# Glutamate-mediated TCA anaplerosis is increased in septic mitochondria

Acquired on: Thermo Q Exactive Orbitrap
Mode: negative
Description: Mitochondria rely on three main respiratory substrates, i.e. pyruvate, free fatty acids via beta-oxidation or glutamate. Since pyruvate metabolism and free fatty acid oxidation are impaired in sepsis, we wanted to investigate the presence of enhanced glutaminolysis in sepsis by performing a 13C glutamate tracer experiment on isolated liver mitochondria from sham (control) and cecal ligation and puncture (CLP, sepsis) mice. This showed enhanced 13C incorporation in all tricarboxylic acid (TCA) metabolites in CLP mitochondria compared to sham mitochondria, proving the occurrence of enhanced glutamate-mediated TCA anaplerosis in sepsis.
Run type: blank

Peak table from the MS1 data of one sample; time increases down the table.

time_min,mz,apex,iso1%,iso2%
25.82,356.281,1.2e5,-,-
25.83,185.119,3.2e5,-,-
25.83,210.146,1.3e5,-,-
25.83,213.075,1.2e5,-,-
25.84,127.002,1.4e6,-,-
25.84,380.206,5.2e5,21,-
25.84,324.180,2.0e5,-,-
25.84,210.156,1.6e5,-,-
25.85,98.061,1.1e6,5,-
25.85,212.166,5.1e5,16,-
25.86,252.161,2.6e5,-,-
25.86,195.139,1.5e5,-,-
25.87,277.145,4.6e5,15,-
25.87,286.167,1.7e5,-,-
25.88,225.111,1.0e6,10,-
25.88,304.066,4.1e5,-,-
25.88,205.160,2.1e5,-,-
25.88,300.182,1.5e5,-,-
25.89,312.183,3.2e5,21,-
25.89,307.115,2.0e5,-,-
25.89,207.140,1.6e5,-,-
25.89,223.146,1.3e5,-,-
25.90,193.091,8.4e5,-,-
25.90,278.141,2.0e5,-,-
25.92,293.188,1.0e6,18,-
25.92,172.098,5.9e5,-,-
25.92,180.140,1.6e5,-,-
25.92,297.191,1.6e5,-,-
25.93,281.224,4.9e5,-,-
25.93,252.198,2.6e5,-,-
25.93,237.162,1.8e5,-,-
25.93,312.219,1.5e5,-,-
25.93,264.138,1.2e5,-,-
25.95,303.193,2.1e5,-,-
25.95,337.287,2.0e5,-,-
25.95,198.150,2.0e5,-,-
25.95,220.135,1.7e5,-,-
25.95,207.151,1.6e5,-,-
25.95,453.444,1.5e5,-,-
25.95,378.190,1.5e5,-,-
25.95,210.145,1.1e5,-,-
25.96,296.188,8.6e5,-,-
25.96,177.092,2.8e5,-,-
25.96,385.009,1.5e5,-,-
25.96,138.093,1.4e5,-,-
25.98,222.114,2.3e5,-,-
25.99,371.256,3.2e5,18,-
26.00,305.083,4.5e5,20,-
26.00,300.219,2.4e5,-,-
26.00,297.219,2.3e5,-,-
26.00,274.104,1.1e5,-,-
26.01,322.164,2.6e6,16,-
26.01,170.119,1.8e6,9,-
26.01,404.168,7.5e5,17,-
26.01,184.171,1.6e5,-,-
26.01,503.312,1.5e5,-,-
26.01,366.191,1.4e5,-,-
26.02,258.172,2.0e5,-,-
26.02,340.214,1.6e5,-,-
26.02,422.254,1.5e5,-,-
26.02,167.072,1.2e5,-,-
26.03,314.198,5.9e5,24,-
26.03,396.202,1.3e5,-,-
26.03,486.171,1.2e5,-,-
26.03,213.114,1.2e5,-,-
26.04,335.148,2.3e5,-,-
26.04,236.203,2.0e5,-,-
26.05,209.155,1.6e6,15,-
26.05,253.145,1.4e6,16,-
26.05,188.112,3.9e5,-,-
26.05,236.079,3.3e5,-,-
26.05,316.214,1.4e5,-,-
26.06,257.188,3.1e5,-,-
26.06,325.214,2.0e5,-,-
26.07,315.230,1.3e5,-,-
26.07,213.075,1.1e5,-,-
26.10,279.161,3.4e5,15,-
26.11,427.356,3.6e5,28,-
26.11,367.334,2.7e5,26,-
26.13,229.145,3.3e5,-,-
26.15,342.302,4.0e5,22,-
26.15,237.150,2.3e5,-,-
26.15,213.075,1.2e5,-,-
26.15,286.203,1.5e6,18,-
26.15,294.185,4.3e5,-,-
26.15,272.188,2.2e5,-,-
26.15,228.197,2.1e5,-,-
26.15,191.108,1.8e5,-,-
26.15,284.224,1.8e5,-,-
26.15,210.127,1.4e5,-,-
26.15,360.240,1.3e5,-,-
26.15,255.125,1.2e5,-,-
26.16,359.256,2.7e5,-,-
26.17,318.229,8.6e5,18,-
26.18,283.240,9.2e5,-,-
26.18,196.171,1.3e5,-,-
26.19,343.261,1.8e6,21,-
26.19,296.188,6.2e5,-,-
26.19,339.230,4.7e5,18,-
26.20,200.946,2.6e5,-,-
